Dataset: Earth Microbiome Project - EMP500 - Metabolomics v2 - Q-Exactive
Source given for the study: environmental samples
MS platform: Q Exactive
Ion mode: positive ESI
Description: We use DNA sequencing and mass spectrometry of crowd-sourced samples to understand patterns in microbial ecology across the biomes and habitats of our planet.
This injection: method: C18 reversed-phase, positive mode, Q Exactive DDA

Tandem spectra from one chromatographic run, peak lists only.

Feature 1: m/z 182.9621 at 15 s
peak_mz,Intensity %
116.988,14
134.999,97
144.983,13
153.009,51
162.993,100
172.978,20

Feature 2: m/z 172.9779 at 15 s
peak_mz,Intensity %
68.982,15
86.993,26
96.081,4
105.003,100
119.019,10
123.014,36
131.019,8
134.999,16
143.019,6
144.983,5
152.965,25
153.009,13
155.019,5
161.029,5
162.994,76
170.975,30
172.978,9

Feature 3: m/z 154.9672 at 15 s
peak_mz,Intensity %
101.008,8
105.003,6
113.008,19
116.988,7
119.019,29
131.019,100
132.019,7
134.999,73
144.983,16
149.029,15
153.009,38

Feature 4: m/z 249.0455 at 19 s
peak_mz,Intensity %
101.008,7
119.019,13
129.003,64
131.019,10
143.019,46
147.014,100
153.003,6
155.019,39
159.014,30
161.029,26
167.019,4
171.014,17
173.029,35
177.024,18
183.014,6
185.029,8
189.024,50
191.040,4
201.024,4
207.035,6
221.050,6
231.035,5
249.046,46

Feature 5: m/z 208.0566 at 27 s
peak_mz,Intensity %
185.041,32
190.122,8
203.051,100
208.057,32

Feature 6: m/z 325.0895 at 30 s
peak_mz,Intensity %
138.123,3
193.081,12
307.128,3
325.089,100

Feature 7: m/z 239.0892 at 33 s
peak_mz,Intensity %
55.055,2
70.065,3
81.045,2
84.081,4
95.076,2
95.908,2
136.076,2
150.091,3
153.102,2
171.187,2
181.047,5
195.922,2
221.078,7
221.133,2
239.089,100

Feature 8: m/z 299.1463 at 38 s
peak_mz,Intensity %
56.965,2
65.070,2
70.065,3
152.915,2
241.103,4
281.137,3
299.145,100

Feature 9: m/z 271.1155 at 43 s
peak_mz,Intensity %
86.034,5
111.958,6
112.087,9
271.115,100

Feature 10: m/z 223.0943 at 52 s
peak_mz,Intensity %
61.009,10
69.070,12
85.028,12
87.044,22
95.049,18
95.086,11
107.085,13
120.081,35
123.080,18
125.096,11
135.090,13
137.046,32
137.096,11
137.107,14
149.096,12
163.111,20
165.091,18
205.121,20
223.093,100

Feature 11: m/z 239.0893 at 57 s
peak_mz,Intensity %
89.060,100
133.086,39
177.113,6
239.089,33

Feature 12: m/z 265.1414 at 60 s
peak_mz,Intensity %
69.070,5
73.023,5
84.081,8
203.860,5
247.107,5
265.141,100

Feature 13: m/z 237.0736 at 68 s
peak_mz,Intensity %
59.982,8
67.012,8
107.050,9
137.107,13
163.074,9
163.879,10
237.074,100

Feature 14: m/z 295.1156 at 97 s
peak_mz,Intensity %
51.978,4
55.980,4
62.962,3
130.947,5
136.076,10
161.107,11
186.785,5
213.094,5
273.009,5
273.114,5
295.115,100

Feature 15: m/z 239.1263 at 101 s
peak_mz,Intensity %
98.060,10
99.044,9
109.065,7
111.080,7
111.980,5
112.931,6
140.070,8
154.086,13
161.096,9
191.932,7
221.117,12
239.125,100

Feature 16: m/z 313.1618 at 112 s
peak_mz,Intensity %
57.081,5
73.894,6
141.164,8
313.162,100

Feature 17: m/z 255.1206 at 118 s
peak_mz,Intensity %
57.003,5
70.065,10
71.050,5
81.070,6
91.866,7
105.132,5
112.086,7
128.835,6
153.122,7
165.088,7
237.110,9
255.120,100

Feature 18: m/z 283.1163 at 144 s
peak_mz,Intensity %
265.141,100
283.115,84

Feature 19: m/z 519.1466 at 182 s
peak_mz,Intensity %
61.930,4
130.035,6
158.117,40
159.121,14
218.251,6
240.097,5
501.432,6
519.147,100

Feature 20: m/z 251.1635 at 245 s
peak_mz,Intensity %
67.055,6
81.034,6
81.070,11
93.070,8
95.049,7
95.086,13
99.044,5
105.070,7
107.085,14
109.065,7
109.101,6
111.080,5
119.085,6
121.065,5
121.101,6
123.080,8
131.085,8
133.101,5
135.080,5
145.101,7
147.117,9
163.112,5
173.133,5
197.132,5
215.143,8
223.076,7
233.153,22
251.162,100

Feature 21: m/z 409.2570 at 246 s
peak_mz,Intensity %
71.049,7
81.070,6
83.049,6
85.065,9
93.070,11
95.049,6
95.086,9
97.065,7
99.044,12
107.085,13
109.065,12
111.080,8
119.086,6
121.101,10
123.080,11
125.096,12
127.112,6
133.101,8
135.081,8
137.096,8
145.101,5
147.117,5
149.096,5
155.107,6
163.112,6
165.091,7
391.256,7
409.257,100

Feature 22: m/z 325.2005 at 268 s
peak_mz,Intensity %
71.049,29
81.070,22
83.049,11
93.070,22
95.049,12
95.086,24
97.065,23
99.044,47
105.070,15
107.086,21
109.065,15
109.101,17
111.080,11
119.085,16
121.101,14
123.080,17
125.096,21
133.101,22
135.080,13
137.096,18
151.112,11
155.107,17
161.096,12
163.112,13
165.091,15
247.169,14
289.180,15
325.197,100

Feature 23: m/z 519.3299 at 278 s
peak_mz,Intensity %
59.050,9
69.034,10
71.049,11
79.054,10
81.070,15
93.070,19
95.086,18
97.065,16
105.070,10
107.049,12
107.086,19
109.065,12
109.101,12
121.101,15
123.080,12
125.096,18
127.112,9
133.101,12
135.080,9
137.096,11
145.101,10
147.117,19
149.096,13
153.091,9
155.107,9
161.096,12
163.112,16
519.326,100

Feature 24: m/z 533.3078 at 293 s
peak_mz,Intensity %
81.070,10
83.086,12
93.070,9
95.085,14
97.101,7
99.044,14
105.070,7
107.085,16
109.065,8
109.101,9
111.080,9
123.080,11
125.096,13
131.086,7
133.101,7
135.080,10
147.116,6
149.096,11
159.117,6
163.112,12
165.091,7
175.075,6
191.105,12
193.120,8
307.151,10
417.222,9
515.295,7
533.310,100

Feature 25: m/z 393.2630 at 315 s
peak_mz,Intensity %
71.049,25
81.070,32
93.070,39
95.085,35
99.044,67
99.081,20
105.070,20
107.085,39
109.065,34
109.101,26
119.086,26
121.101,28
123.042,60
123.080,26
125.096,51
127.112,22
133.101,21
137.096,21
145.101,26
147.117,21
149.096,22
159.117,23
163.112,30
183.138,27
205.122,100
223.132,78
357.241,20
375.255,32

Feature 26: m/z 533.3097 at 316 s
peak_mz,Intensity %
67.055,11
69.034,11
81.070,20
83.049,9
93.070,14
95.085,17
99.044,13
107.085,19
109.065,14
109.101,11
121.101,11
123.080,14
125.096,24
133.101,13
135.080,10
149.096,9
161.095,9
163.111,10
165.091,12
177.090,10
191.104,20
249.147,10
277.177,12
317.171,11
333.167,12
391.209,16
417.223,26
533.304,100

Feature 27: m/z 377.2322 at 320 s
peak_mz,Intensity %
71.049,14
81.070,20
93.070,19
95.086,17
99.044,21
105.070,12
107.085,25
109.065,13
109.101,15
119.085,16
121.101,18
123.080,14
125.096,27
127.112,19
133.101,15
145.101,18
147.117,20
149.096,19
151.111,11
155.106,13
157.101,11
159.117,13
161.132,14
163.112,17
171.117,12
209.116,26
359.220,15
377.229,100

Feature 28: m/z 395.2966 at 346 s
peak_mz,Intensity %
67.055,11
69.070,10
81.070,21
93.070,15
95.086,21
97.101,10
105.070,16
107.085,23
109.101,17
119.086,14
121.101,15
125.096,17
131.085,10
133.101,19
135.117,10
145.101,19
147.117,13
157.101,17
159.117,16
163.112,9
171.117,13
173.132,12
187.148,10
199.148,10
211.148,19
253.195,12
377.286,12
395.294,100

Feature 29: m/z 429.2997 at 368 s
peak_mz,Intensity %
55.055,11
81.070,15
93.070,15
95.085,19
97.101,10
101.060,32
107.085,20
109.101,13
119.086,13
121.101,14
133.101,11
135.117,9
145.101,18
147.117,16
149.132,10
157.101,12
159.117,19
161.132,23
171.117,11
197.132,10
201.163,21
253.195,79
271.205,100
283.242,12
383.295,11
393.277,11
411.288,15
429.302,79

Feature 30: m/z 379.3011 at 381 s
peak_mz,Intensity %
57.070,15
69.070,14
71.086,15
81.070,32
89.060,33
93.070,16
95.085,27
97.065,21
107.085,25
109.101,32
119.086,16
121.101,16
143.086,14
145.101,18
147.117,16
157.101,20
159.117,22
169.101,14
183.117,14
185.133,16
197.133,16
199.148,17
211.148,21
239.179,30
253.195,25
281.226,20
361.289,23
379.299,100

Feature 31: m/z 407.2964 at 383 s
peak_mz,Intensity %
71.086,34
81.070,100
93.070,45
95.085,66
105.034,34
105.070,44
107.086,71
109.065,43
109.101,65
111.080,37
119.085,52
121.101,57
123.117,39
133.101,44
135.080,54
135.117,48
137.096,41
145.101,38
147.117,44
149.132,39
153.091,34
159.117,43
161.132,36
173.132,34
201.127,33
203.143,72
366.138,44
389.280,38

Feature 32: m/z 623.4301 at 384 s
peak_mz,Intensity %
69.070,41
81.070,59
83.086,52
93.070,38
95.085,100
97.101,35
105.070,45
107.085,87
109.101,77
119.085,56
121.065,37
121.101,54
125.096,32
133.101,54
135.116,34
137.132,83
155.143,66
163.111,41
173.096,35
175.148,35
189.164,35
215.144,47
229.158,40
241.160,31
281.189,34
435.327,59
605.417,34
623.435,66

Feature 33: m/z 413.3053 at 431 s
peak_mz,Intensity %
81.070,18
93.070,10
95.085,27
97.065,100
97.101,19
105.070,9
107.085,17
109.065,64
109.101,16
119.085,14
121.101,12
123.080,15
133.101,15
135.117,14
145.101,13
147.117,19
149.133,10
159.117,17
161.132,14
173.132,11
175.148,14
253.195,9
269.190,22
271.205,21
367.299,18
377.283,13
395.294,65
413.301,60

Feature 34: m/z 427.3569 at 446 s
peak_mz,Intensity %
55.055,26
67.055,31
69.070,59
81.070,78
83.086,68
93.070,32
95.086,94
97.101,69
105.070,27
107.085,68
109.101,63
119.086,39
121.101,60
123.117,36
133.101,62
135.117,80
145.101,31
147.117,70
149.132,35
159.117,33
161.132,50
163.148,24
173.133,27
175.148,44
189.163,100
215.179,35
257.226,48
409.348,60

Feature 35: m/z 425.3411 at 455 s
peak_mz,Intensity %
69.070,41
81.070,69
83.049,29
83.086,35
95.085,100
97.101,30
107.085,54
109.101,77
119.085,51
121.101,59
123.117,47
133.101,49
135.117,51
145.101,29
147.117,40
149.132,33
159.117,31
161.132,29
173.132,29
175.148,35
177.163,35
187.148,30
189.163,44
191.179,30
201.163,31
203.179,32
407.331,29
425.344,85

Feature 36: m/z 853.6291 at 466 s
peak_mz,Intensity %
437.302,100
438.306,15
439.313,14

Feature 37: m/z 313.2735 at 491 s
peak_mz,Intensity %
55.055,6
57.034,15
57.070,55
67.055,9
69.070,13
71.086,39
81.070,19
83.086,17
85.101,25
95.085,29
97.101,13
105.070,3
107.085,3
109.101,19
121.101,4
123.117,7
133.102,3
135.117,3
145.102,3
147.117,3
159.117,4
161.133,3
199.148,3
239.239,3
255.212,4
257.249,3
295.244,8
313.276,100

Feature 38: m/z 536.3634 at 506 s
peak_mz,Intensity %
191.883,9
363.982,10
402.710,8
437.268,13
536.363,100

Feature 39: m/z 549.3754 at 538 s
peak_mz,Intensity %
57.070,5
71.086,4
89.060,10
123.042,8
149.096,6
159.878,5
209.079,13
209.117,6
293.174,7
299.264,6
377.742,5
476.116,6
492.917,6
549.373,100

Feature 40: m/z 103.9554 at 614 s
peak_mz,Intensity %
60.081,6
62.929,100
71.010,5

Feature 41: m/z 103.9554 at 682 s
peak_mz,Intensity %
60.081,4
62.929,100

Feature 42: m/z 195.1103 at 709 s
peak_mz,Intensity %
58.066,7
108.006,20
110.094,23
135.044,11
136.047,23
136.087,2
195.108,100

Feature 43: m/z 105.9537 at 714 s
peak_mz,Intensity %
60.987,9
64.928,100
78.997,18
97.008,94
99.003,11

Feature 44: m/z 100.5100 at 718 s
peak_mz,Intensity %
57.935,33
58.943,12
59.061,7
59.931,100
72.937,30
75.946,16
89.002,26
90.948,18
93.956,16
98.007,13

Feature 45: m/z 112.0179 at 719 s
peak_mz,Intensity %
70.942,100
71.940,6
88.004,5
88.952,56
89.002,45
98.007,24
106.963,15

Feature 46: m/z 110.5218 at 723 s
peak_mz,Intensity %
72.937,6
77.999,16
87.004,100
88.004,11
90.948,5
96.009,6
97.009,5

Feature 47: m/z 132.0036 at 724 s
peak_mz,Intensity %
62.930,31
72.937,100
73.029,5
88.004,36
89.002,17
90.903,24
90.948,65
97.010,23
98.007,11
99.003,26
108.958,16
113.964,58
115.964,8
121.966,28
122.019,49

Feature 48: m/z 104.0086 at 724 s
peak_mz,Intensity %
60.987,6
62.929,47
78.997,15
97.008,100
99.003,7

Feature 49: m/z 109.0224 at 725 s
peak_mz,Intensity %
67.935,100
68.943,5
72.937,8
77.999,5
85.946,5
86.007,26
87.004,46
90.948,5
96.009,4

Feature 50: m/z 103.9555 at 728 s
peak_mz,Intensity %
60.987,5
62.929,27
78.997,14
97.008,100
99.003,8

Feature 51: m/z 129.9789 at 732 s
peak_mz,Intensity %
70.942,11
71.930,7
77.999,8
86.007,6
87.004,100
88.953,24
89.940,6
96.009,11
97.008,20
106.963,5
107.950,10
111.968,9
113.964,26
120.024,6
125.961,13
